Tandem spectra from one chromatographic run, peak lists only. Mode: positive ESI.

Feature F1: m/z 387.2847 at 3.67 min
mz_array: [97.061,270.903,271.871,272.010,272.213,312.695,323.987,387.279]
intensity_array: [45.04,3.15,8.11,9.01,12.61,4.50,15.77,100.00]

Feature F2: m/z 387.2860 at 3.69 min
mz_array: [69.092,91.047,97.064,99.985,106.073,109.060,131.075,132.076,271.195,272.101,289.210,293.028,304.022,337.023,347.009,355.040,371.007,387.291]
intensity_array: [8.33,17.71,30.20,7.81,18.23,54.15,16.66,4.69,39.58,5.73,15.10,25.00,8.86,22.40,14.06,19.27,22.40,100.00]

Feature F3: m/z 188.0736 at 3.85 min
mz_array: [91.081,102.049,113.971,115.054,116.052,118.060]
intensity_array: [7.95,98.29,33.52,100.00,34.08,97.17]

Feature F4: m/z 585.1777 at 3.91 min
mz_array: [100.043,114.068,132.066,293.099,294.095,295.097,345.127,453.052]
intensity_array: [3.39,5.12,10.64,100.00,13.71,5.75,3.47,3.55]

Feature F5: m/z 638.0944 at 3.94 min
mz_array: [132.067,160.059,293.100,294.098,347.020]
intensity_array: [24.18,9.93,100.00,12.96,6.71]

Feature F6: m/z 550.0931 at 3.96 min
mz_array: [113.117,144.088,146.063,169.109,300.027,302.021,310.720,343.990,346.017,347.018,347.330,349.016,354.027,354.171,357.124,372.096,446.017]
intensity_array: [31.18,24.71,20.59,12.94,20.59,48.24,5.88,20.00,100.00,90.58,7.06,22.94,31.18,4.71,4.71,17.65,17.05]

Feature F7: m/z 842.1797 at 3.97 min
mz_array: [133.064,146.057,293.099,294.106,295.099,304.045,315.068,331.038,347.106,638.131,639.128,640.107,641.125,646.608,662.078,669.427,690.859,808.082]
intensity_array: [14.84,9.89,100.00,23.67,9.89,12.37,13.78,15.91,13.07,13.78,45.95,20.14,12.72,9.89,15.91,4.95,9.54,8.83]

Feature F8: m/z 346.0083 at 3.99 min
mz_array: [95.058,97.073,97.976,98.082,99.087,105.030,109.068,111.970,112.098,113.099,131.000,143.980,149.953,231.953,258.028,302.026,303.025,346.009]
intensity_array: [8.72,7.12,7.65,9.43,8.90,9.25,9.08,8.72,89.50,14.23,7.12,8.18,7.65,8.01,25.81,100.00,9.78,20.10]

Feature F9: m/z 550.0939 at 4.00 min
mz_array: [112.099,118.069,133.990,294.103,301.764,301.875,302.012,343.019,346.008,346.233,347.020,347.999,374.220,440.966,459.241,475.999,506.134,535.579]
intensity_array: [37.67,32.47,17.32,16.02,9.52,9.09,100.00,10.39,71.88,11.25,75.78,15.15,9.95,14.28,14.28,12.55,16.88,14.28]

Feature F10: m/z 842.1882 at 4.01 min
mz_array: [160.102,293.094,294.082,294.201,302.815,315.073,347.021,467.057,560.026,575.019,637.139,638.093,639.114,639.619,640.103,645.333,676.040,816.970]
intensity_array: [20.57,57.28,15.72,12.10,6.05,13.71,38.72,12.50,9.68,13.71,12.10,25.00,100.00,7.66,12.50,5.65,12.50,10.89]

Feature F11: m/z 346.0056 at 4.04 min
mz_array: [97.069,98.100,99.088,99.941,111.093,112.097,113.101,114.993,131.981,258.025,259.031,263.007,300.022,300.886,302.023,303.033,320.086,346.011]
intensity_array: [29.69,11.44,36.50,10.71,25.29,99.76,18.01,11.68,11.44,36.74,18.01,9.49,18.74,12.65,100.00,49.63,10.46,18.25]

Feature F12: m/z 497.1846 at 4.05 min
mz_array: [104.050,114.052,126.063,132.055,160.053,233.909,278.815,293.096,294.097,323.948,365.110,401.674,459.993,493.478]
intensity_array: [4.79,26.17,3.32,4.43,6.92,3.32,4.43,100.00,28.86,3.96,3.04,3.32,3.87,3.23]

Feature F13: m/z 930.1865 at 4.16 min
mz_array: [293.095,294.101,295.095,303.052,331.033,348.017,349.096,537.636,620.968,622.975,630.151,639.080,641.013,799.636,843.579]
intensity_array: [100.00,22.80,35.08,45.61,41.24,11.40,30.71,5.26,45.61,18.42,28.08,66.65,35.08,18.42,17.54]

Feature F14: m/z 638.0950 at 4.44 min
mz_array: [102.055,132.063,293.098,294.102,347.037,349.007]
intensity_array: [4.48,10.11,100.00,10.31,3.83,3.51]

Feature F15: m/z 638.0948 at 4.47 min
mz_array: [132.064,160.058,293.099,294.101,295.091,346.027,347.028]
intensity_array: [18.04,4.14,100.00,10.40,6.78,3.62,6.44]

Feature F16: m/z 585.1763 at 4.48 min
mz_array: [96.036,101.042,103.056,114.057,117.075,132.064,133.059,293.104,294.111,294.677,295.039,299.070,373.362]
intensity_array: [6.34,7.76,5.23,7.29,6.02,17.59,5.23,100.00,21.72,3.17,4.60,3.33,3.01]

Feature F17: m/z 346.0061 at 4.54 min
mz_array: [97.975,99.080,101.956,111.089,112.100,113.103,115.117,133.982,136.951,171.023,212.026,256.022,258.027,286.999,291.072,301.039,302.015,303.021]
intensity_array: [7.03,6.69,6.35,22.99,36.18,13.72,6.69,8.23,7.03,6.86,6.00,9.27,30.88,6.35,7.55,9.78,100.00,8.75]

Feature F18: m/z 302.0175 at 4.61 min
mz_array: [118.989,133.009,285.114]
intensity_array: [44.19,100.00,25.59]

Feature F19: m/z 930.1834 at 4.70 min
mz_array: [292.129,292.690,293.095,293.933,294.106,295.093,295.246,295.854,296.112,299.889,347.021,369.008,635.415,638.086,640.089,795.120,821.249,851.918]
intensity_array: [4.23,12.21,100.00,9.39,29.10,29.57,4.23,9.39,15.97,10.80,32.40,18.77,6.10,24.41,24.41,7.04,26.29,15.49]

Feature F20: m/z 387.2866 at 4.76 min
mz_array: [96.989,97.061,109.061,123.081,271.209,337.007,342.009,348.735,349.010,384.979,387.292]
intensity_array: [2.84,26.20,17.69,9.17,6.77,4.15,8.08,4.15,10.05,4.80,100.00]

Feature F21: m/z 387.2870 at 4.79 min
mz_array: [50.999,97.066,98.068,101.052,109.068,111.038,112.067,114.840,254.213,265.297,271.205,272.212,302.030,323.995,346.998,349.007,355.016,387.282]
intensity_array: [5.08,35.03,20.30,19.80,35.52,19.29,21.83,7.10,25.88,12.18,9.14,36.55,15.23,34.01,17.26,11.68,5.58,100.00]

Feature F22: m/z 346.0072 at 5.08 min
mz_array: [97.074,99.088,101.982,102.060,111.094,112.094,113.106,113.982,116.946,131.969,132.941,144.003,258.022,276.044,302.023,303.023,304.035,346.005]
intensity_array: [29.64,23.71,6.52,6.82,17.77,20.89,9.19,6.82,6.07,7.11,7.11,5.93,25.05,6.67,100.00,18.96,8.74,20.00]

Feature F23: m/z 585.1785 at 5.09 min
mz_array: [102.054,132.074,160.048,292.897,293.102,294.099,324.033,331.206,346.000,347.012,391.995,396.993,407.190,413.947,516.026,556.289,573.706]
intensity_array: [10.78,18.29,4.50,4.91,100.00,12.41,3.14,5.32,4.37,6.55,4.78,5.18,3.82,4.09,4.78,4.37,4.78]

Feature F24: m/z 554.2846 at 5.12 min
mz_array: [93.038,100.985,102.053,110.074,111.068,115.090,124.998,138.021,139.023,267.960,302.005,345.985,349.077,368.042,405.131,423.190,461.998,532.276]
intensity_array: [27.51,28.18,32.89,100.00,24.83,24.83,28.18,24.16,32.89,42.28,29.54,42.95,34.22,23.48,28.18,33.56,24.16,24.16]

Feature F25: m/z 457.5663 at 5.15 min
mz_array: [60.054,102.052,110.073,112.106,113.030,124.107,276.176,277.168,279.129,299.173,330.676,344.030,346.021,389.261,390.247,392.210,395.216,422.214]
intensity_array: [54.54,55.66,63.62,45.46,59.08,57.96,93.16,55.66,62.50,81.84,50.00,52.29,61.38,46.58,100.00,46.58,48.85,52.29]

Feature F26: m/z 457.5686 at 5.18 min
mz_array: [100.043,102.049,115.082,126.056,276.160,277.185,284.986,286.161,291.066,346.002,346.145,356.167,389.246,417.121,419.216,421.488,422.281,422.728]
intensity_array: [18.80,15.60,37.21,16.39,35.21,14.00,16.80,16.80,16.39,16.39,15.20,15.60,100.00,14.00,20.80,22.80,18.40,32.01]

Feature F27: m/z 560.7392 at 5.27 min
mz_array: [101.066,116.065,120.077,127.048,129.104,318.143,343.123,361.137,368.195,431.203,432.214,434.706,465.701,466.224,466.385,485.258,491.191,492.250]
intensity_array: [33.59,32.81,100.00,23.17,54.83,32.06,82.62,31.67,21.24,43.63,25.88,21.24,20.85,23.55,21.24,20.46,19.69,21.62]

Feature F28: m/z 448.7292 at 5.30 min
mz_array: [110.066,132.077,165.075,255.149,278.130,296.142,301.116,305.021,331.127,335.099,351.002,382.030,388.291,391.218,409.231,420.892,424.216,426.260]
intensity_array: [100.00,29.57,29.57,19.02,30.27,30.98,31.69,18.31,45.07,25.34,33.11,18.31,21.83,23.24,30.98,24.65,30.98,42.26]

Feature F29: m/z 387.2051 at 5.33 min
mz_array: [93.056,98.057,103.048,105.046,109.062,110.063,112.101,113.080,114.052,116.076,123.090,129.096,350.007,350.206,351.174,355.174,378.211,378.696]
intensity_array: [38.82,66.97,33.98,54.36,87.35,88.34,73.74,42.70,44.64,100.00,43.67,41.73,44.64,37.84,62.13,49.48,52.42,47.56]

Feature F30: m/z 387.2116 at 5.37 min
mz_array: [97.066,98.068,102.087,103.050,110.067,111.047,115.089,116.072,122.835,126.048,259.038,288.210,308.180,312.978,334.043,342.001,371.013,378.209]
intensity_array: [54.74,14.97,22.05,27.95,23.23,19.29,14.97,100.00,16.54,16.14,16.14,18.90,16.54,18.12,23.62,19.29,16.14,30.71]

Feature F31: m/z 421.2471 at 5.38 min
mz_array: [109.081,110.067,111.071,116.073,129.113,130.101,136.084,294.187,301.127,308.181,309.187,311.269,326.207,335.100,349.181,357.222,393.258,394.255]
intensity_array: [32.57,100.00,26.51,30.30,33.33,26.51,31.05,46.97,60.60,30.30,26.51,21.97,37.11,32.57,21.22,28.78,24.24,35.60]

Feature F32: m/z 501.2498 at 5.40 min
mz_array: [84.078,104.057,115.081,120.077,122.078,261.097,276.165,284.063,289.163,316.161,323.186,328.958,404.216,414.971,459.012,483.224,485.269,499.740]
intensity_array: [50.98,49.02,100.00,51.95,44.12,49.02,42.16,43.14,49.02,50.00,50.00,42.16,45.09,50.00,47.07,47.07,49.02,45.09]

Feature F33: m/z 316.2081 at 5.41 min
mz_array: [102.090,103.093,123.117,316.212]
intensity_array: [80.52,8.46,3.49,100.00]

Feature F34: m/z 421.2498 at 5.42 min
mz_array: [95.051,103.045,110.068,111.046,112.106,255.117,277.192,282.167,291.227,297.218,308.170,316.674,319.167,350.814,352.193,369.053,393.272,421.246]
intensity_array: [21.95,22.56,71.34,23.78,21.95,23.78,30.49,23.17,28.05,22.56,100.00,23.17,40.84,25.00,29.88,28.05,29.88,34.77]

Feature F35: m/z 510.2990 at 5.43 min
mz_array: [93.035,95.062,99.095,105.072,110.075,111.059,115.095,251.161,277.146,290.153,308.193,310.184,373.255,384.227,393.254,395.268,421.251,492.278]
intensity_array: [6.73,8.12,8.40,6.58,100.00,8.69,13.73,7.15,7.71,11.91,8.12,8.55,22.98,10.23,14.02,9.95,42.31,26.77]

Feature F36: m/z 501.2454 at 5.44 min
mz_array: [104.047,110.070,116.071,136.074,298.179,300.130,304.154,314.163,328.132,336.716,371.686,372.705,398.671,403.204,415.231,422.727,424.246,462.422]
intensity_array: [100.00,48.00,56.79,41.60,40.80,39.21,33.59,47.19,32.01,38.40,43.19,32.79,48.80,41.60,46.41,44.80,41.60,32.79]

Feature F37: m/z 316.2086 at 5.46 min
mz_array: [102.089,123.111,316.212]
intensity_array: [97.17,6.93,100.00]

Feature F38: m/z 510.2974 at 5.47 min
mz_array: [95.063,106.062,110.072,111.077,132.040,279.136,284.202,308.181,324.151,373.242,393.269,421.253,422.272,439.273,465.286,492.299,492.442,510.301]
intensity_array: [4.79,4.00,65.38,8.97,4.96,3.83,6.44,5.22,4.18,5.92,4.53,12.71,6.09,4.44,3.57,12.45,5.31,100.00]

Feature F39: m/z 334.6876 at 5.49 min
mz_array: [95.057,96.064,109.098,110.072,111.079,122.065,124.065,178.148,260.112,266.115,276.174,290.151,291.122,296.129,297.118,308.145,315.134,329.176]
intensity_array: [14.51,7.64,6.87,100.00,9.20,8.11,7.02,7.64,8.42,7.64,15.28,10.14,10.77,33.37,7.96,17.32,11.23,7.64]

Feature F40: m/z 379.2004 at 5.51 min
mz_array: [98.063,103.046,105.078,116.071,120.079,127.083,136.076,264.159,298.678,307.214,329.184,329.659,330.669,332.157,333.190,350.660,357.710,370.210]
intensity_array: [17.79,19.57,10.47,100.00,57.32,13.05,10.47,17.20,10.67,9.48,13.64,17.20,17.40,9.29,15.81,9.48,12.05,9.09]

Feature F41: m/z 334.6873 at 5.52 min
mz_array: [93.044,96.070,108.046,110.070,113.064,120.044,124.012,130.063,132.045,140.140,254.883,260.127,276.161,290.182,296.135,308.155,315.152,327.161]
intensity_array: [9.64,8.14,9.21,100.00,8.14,8.78,7.28,8.14,9.64,7.92,8.56,18.63,68.51,8.78,48.83,12.42,11.13,10.06]

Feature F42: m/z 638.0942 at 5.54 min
mz_array: [132.063,160.051,293.098,294.097,331.047,346.008,347.019,572.242]
intensity_array: [5.55,3.18,100.00,11.09,3.73,12.90,4.69,3.28]

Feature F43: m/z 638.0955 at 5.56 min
mz_array: [114.054,132.061,293.099,294.110,295.096,317.085,346.015,347.011,348.004,535.801]
intensity_array: [6.97,11.05,100.00,19.91,6.28,3.27,12.88,9.30,3.08,3.20]

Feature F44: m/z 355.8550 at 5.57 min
mz_array: [91.054,102.046,103.056,110.069,111.067,120.075,129.100,133.091,262.158,263.156,267.147,285.141,286.129,295.166,297.177,317.360,337.283,339.819]
intensity_array: [15.00,12.30,28.47,100.00,19.62,85.40,15.77,15.38,23.46,14.23,13.46,12.30,15.77,11.54,15.38,8.84,8.07,6.92]

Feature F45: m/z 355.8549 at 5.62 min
mz_array: [84.052,96.973,99.083,103.050,106.072,110.070,111.065,120.077,125.092,129.101,253.084,262.144,285.135,294.129,294.984,300.674,317.700,342.219]
intensity_array: [34.96,34.96,37.40,31.71,45.53,100.00,34.96,90.23,24.39,30.08,45.53,43.09,74.80,44.73,31.71,43.90,32.52,21.95]

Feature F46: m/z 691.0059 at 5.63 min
mz_array: [305.012,344.038,347.010,363.202,384.126,391.153,468.105,482.192,519.214,557.400,558.734,564.316,585.717,599.194,604.033,647.023,648.023,680.371]
intensity_array: [28.47,29.27,52.83,33.33,33.33,29.27,30.08,35.77,32.52,48.78,34.16,29.27,35.77,32.52,29.27,100.00,34.96,39.01]

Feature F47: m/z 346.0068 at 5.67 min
mz_array: [96.062,97.072,99.088,110.077,111.091,112.101,113.115,114.976,120.079,121.080,127.980,143.075,258.027,258.855,259.030,302.015,303.044,304.021]
intensity_array: [11.96,33.33,10.83,11.96,23.36,94.29,18.80,11.11,10.83,11.11,11.96,15.67,36.47,12.54,18.24,100.00,20.23,11.11]

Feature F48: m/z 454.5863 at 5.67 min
mz_array: [103.048,105.061,106.079,110.091,120.082,129.101,130.087,147.113,259.965,286.122,313.191,317.160,320.199,327.159,416.235,422.726,440.361,450.235]
intensity_array: [26.56,24.48,22.40,21.35,100.00,30.74,40.11,21.35,23.96,27.61,37.50,45.83,30.20,42.70,52.10,25.00,25.00,25.00]

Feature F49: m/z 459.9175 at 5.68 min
mz_array: [100.027,102.048,103.051,120.091,131.096,139.087,256.168,257.152,285.986,295.130,302.027,346.017,353.215,368.243,371.144,380.044,432.252,457.767]
intensity_array: [41.87,35.89,71.78,100.00,34.18,31.62,48.71,34.18,31.62,41.02,55.57,99.12,31.62,31.62,31.62,33.33,38.45,60.69]

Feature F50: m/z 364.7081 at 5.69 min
mz_array: [103.051,110.070,111.093,112.096,113.958,116.986,120.071,134.961,222.118,271.171,272.102,275.114,288.204,302.019,303.021,306.107,324.148,346.011]
intensity_array: [22.58,38.72,16.13,42.33,16.13,14.92,18.14,14.11,20.57,23.79,14.51,19.36,20.57,90.72,56.84,16.53,50.83,100.00]

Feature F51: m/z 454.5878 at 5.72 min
mz_array: [103.046,104.053,120.085,129.103,136.068,275.158,284.170,319.163,325.205,337.154,356.699,384.253,388.254,405.211,416.227,438.232,441.210,442.189]
intensity_array: [62.40,55.32,100.00,81.54,46.09,47.51,35.45,34.74,34.03,37.60,38.31,35.45,36.18,40.43,56.01,51.76,54.59,36.18]

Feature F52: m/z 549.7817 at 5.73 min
mz_array: [84.956,99.087,110.071,111.071,112.097,118.062,129.106,170.065,266.999,296.145,298.109,303.039,324.142,328.140,346.009,347.018,373.182,432.715]
intensity_array: [7.71,9.14,100.00,15.71,10.57,8.43,7.14,11.00,8.43,19.86,9.00,10.43,20.57,11.43,55.71,11.71,7.57,7.00]

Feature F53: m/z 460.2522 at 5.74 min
mz_array: [102.052,105.069,108.060,111.089,120.084,129.099,138.099,302.015,316.280,345.021,346.015,346.176,370.241,375.219,376.209,406.195,412.191,417.146]
intensity_array: [32.79,43.99,35.21,37.60,100.00,30.40,32.01,40.80,28.00,31.20,98.39,31.20,28.81,34.40,30.40,31.20,32.01,29.59]

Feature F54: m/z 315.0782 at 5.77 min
mz_array: [102.089,109.091,110.059,125.895,127.092,250.085,263.150,271.045,291.349,305.233,306.352,311.186]
intensity_array: [100.00,13.85,13.85,10.77,16.92,47.69,24.62,30.01,8.46,36.92,13.85,36.92]

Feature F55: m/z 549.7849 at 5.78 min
mz_array: [93.040,102.045,110.070,112.036,156.111,159.097,246.113,296.154,315.090,324.152,346.013,347.014,392.984,456.217,472.271,472.814,508.101,538.727]
intensity_array: [7.03,10.37,79.25,8.86,8.36,8.36,8.20,17.22,10.87,25.59,100.00,15.88,9.20,12.21,7.19,8.03,7.19,8.20]

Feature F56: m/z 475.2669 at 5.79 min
mz_array: [85.026,94.057,98.062,99.091,102.051,110.910,115.083,123.048,129.098,280.892,305.775,320.124,346.009,357.720,358.224,395.118,413.887,466.292]
intensity_array: [7.38,6.27,5.99,6.68,5.99,5.71,5.71,5.71,7.10,6.96,6.13,6.68,10.03,100.00,35.79,6.41,17.55,6.27]

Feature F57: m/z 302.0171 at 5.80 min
mz_array: [94.991,99.051,102.090,103.048,107.055,110.084,111.072,120.068,129.098,130.064,149.980,270.741,276.143,280.897,285.126]
intensity_array: [29.17,73.63,100.00,66.65,48.61,52.78,55.57,68.07,68.07,69.43,18.05,22.22,34.72,29.17,56.93]

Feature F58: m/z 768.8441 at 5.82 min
mz_array: [102.049,120.079,141.066,284.095,302.110,313.117,320.129,372.208,445.250,446.264,460.169,574.296,575.301,632.208,645.332,758.423,759.859,768.849]
intensity_array: [10.98,19.68,10.63,7.32,10.50,9.74,8.08,7.39,33.42,13.33,8.70,20.09,7.60,8.50,38.40,9.53,11.81,100.00]

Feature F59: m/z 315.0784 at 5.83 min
mz_array: [96.071,102.038,257.057,280.689,289.072,294.710,305.161]
intensity_array: [62.52,77.81,43.07,61.10,100.00,20.84,41.68]

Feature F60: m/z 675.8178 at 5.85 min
mz_array: [102.042,112.082,260.069,293.096,299.129,331.064,336.141,351.003,431.164,445.245,446.251,447.145,504.230,520.240,544.260,593.212,619.279,645.327]
intensity_array: [46.51,39.53,44.19,100.00,37.21,97.66,35.67,40.31,37.21,62.01,72.85,34.89,35.67,34.89,39.53,38.77,42.63,48.83]

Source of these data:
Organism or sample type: Homo sapiens
Instrument: micrOTOF-Q II
Study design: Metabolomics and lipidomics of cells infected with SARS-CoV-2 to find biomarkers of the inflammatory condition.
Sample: method: HPLC-MS, micrOTOF-Q II
Project: Study on the metabolomics and lipidomics approach of cells infected by SARS-CoV-2 virus (Brazil)
